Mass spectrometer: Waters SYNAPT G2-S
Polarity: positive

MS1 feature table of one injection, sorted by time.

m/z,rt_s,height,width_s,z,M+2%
283.173,354,2.5e2,6,-,-
410.025,354,1.4e2,7,-,-
170.128,354,1.6e2,16,-,-
240.985,355,2.7e2,6,-,-
125.025,355,2.5e2,3,-,-
126.022,355,2.0e2,9,-,-
261.130,355,2.0e2,14,-,-
426.579,356,2.0e2,7,-,-
159.059,356,2.5e2,11,-,-
338.967,356,2.5e2,13,-,-
128.954,356,1.5e2,8,-,-
111.092,357,3.3e2,11,-,-
214.951,357,2.0e2,6,-,-
170.097,358,1.4e2,4,-,-
84.996,358,1.8e2,12,-,-
152.057,358,7.8e1,3,-,-
769.123,359,2.7e2,5,-,-
183.113,359,3.8e2,5,-,-
339.233,359,2.2e2,4,-,-
99.979,360,4.1e2,2,-,-
101.009,360,2.2e2,11,-,-
181.108,360,1.6e2,2,-,-
198.162,360,9.5e1,6,-,-
338.971,360,1.9e2,5,-,-
136.932,360,1.5e2,6,-,-
517.695,361,3.4e2,12,-,-
385.068,361,1.9e2,8,-,-
790.106,361,8.4e1,7,-,-
418.577,362,2.8e2,19,-,-
142.035,362,2.5e2,8,-,-
133.086,362,2.2e2,8,-,-
510.684,363,1.5e2,9,-,-
155.974,363,1.6e2,8,-,-
177.114,364,1.5e2,4,-,-
219.056,367,1.6e2,14,-,-
349.183,367,4.3e2,6,-,-
385.063,367,2.9e2,7,-,-
102.969,367,2.8e2,7,-,-
344.226,367,2.0e2,6,-,-
177.126,367,1.2e2,4,-,-
240.988,368,3.0e2,11,-,-
419.584,368,1.3e2,9,-,-
154.125,369,2.0e2,7,-,-
770.125,369,1.2e2,8,-,-
171.149,370,3.9e2,21,-,-
283.174,370,1.9e2,8,-,-
220.972,370,1.5e2,4,-,-
152.057,370,9.5e1,5,-,-
139.123,370,3.2e2,13,-,-
161.096,370,1.3e2,9,-,-
261.128,371,2.3e2,6,-,-
510.685,371,1.4e2,6,-,-
177.128,371,2.4e2,4,-,-
183.112,371,2.4e2,4,-,-
158.013,371,2.0e2,13,-,-
195.123,371,1.1e2,6,-,-
403.542,372,1.5e2,10,-,-
272.206,372,1.6e2,3,-,-
759.236,372,1.3e2,7,-,-
327.204,374,3.2e2,6,-,-
850.156,374,1.9e2,4,-,-
187.126,374,1.6e2,5,-,-
429.038,374,1.2e2,10,-,-
100.979,374,1.1e2,7,-,-
261.123,374,1.4e2,3,-,-
159.059,375,2.3e2,6,-,-
172.943,375,2.0e2,6,-,-
198.160,375,1.8e2,3,-,-
338.966,375,1.3e2,12,-,-
534.308,375,1.1e2,7,-,-
850.167,376,3.2e2,8,-,-
150.112,376,3.0e2,8,-,-
116.987,376,2.0e2,9,-,-
759.225,377,1.4e2,12,-,-
104.993,377,1.3e2,6,-,-
139.050,377,8.6e1,6,-,-
312.227,377,4.4e2,11,-,-
183.116,377,2.9e2,6,-,-
518.197,377,2.4e2,19,-,-
83.050,377,2.0e2,8,-,-
111.092,379,3.5e2,4,-,-
197.127,379,1.6e2,16,-,-
262.982,379,1.2e2,8,-,-
239.179,380,9.3e1,5,-,-
348.237,380,8.6e1,5,-,-
1034.378,380,1.9e2,11,-,-
98.962,381,1.3e2,6,-,-
121.040,381,1.4e2,5,-,-
354.241,381,1.3e2,4,-,-
338.244,382,2.7e2,9,-,-
179.118,382,1.8e2,12,-,-
136.932,382,1.6e2,8,-,-
769.132,382,1.2e2,4,-,-
536.664,382,1.8e2,3,-,-
194.125,382,1.3e2,8,-,-
399.100,382,1.1e2,5,-,-
240.988,383,2.8e2,8,-,-
383.123,383,2.6e2,4,-,-
199.181,383,1.4e2,6,-,-
156.079,383,1.4e2,9,-,-
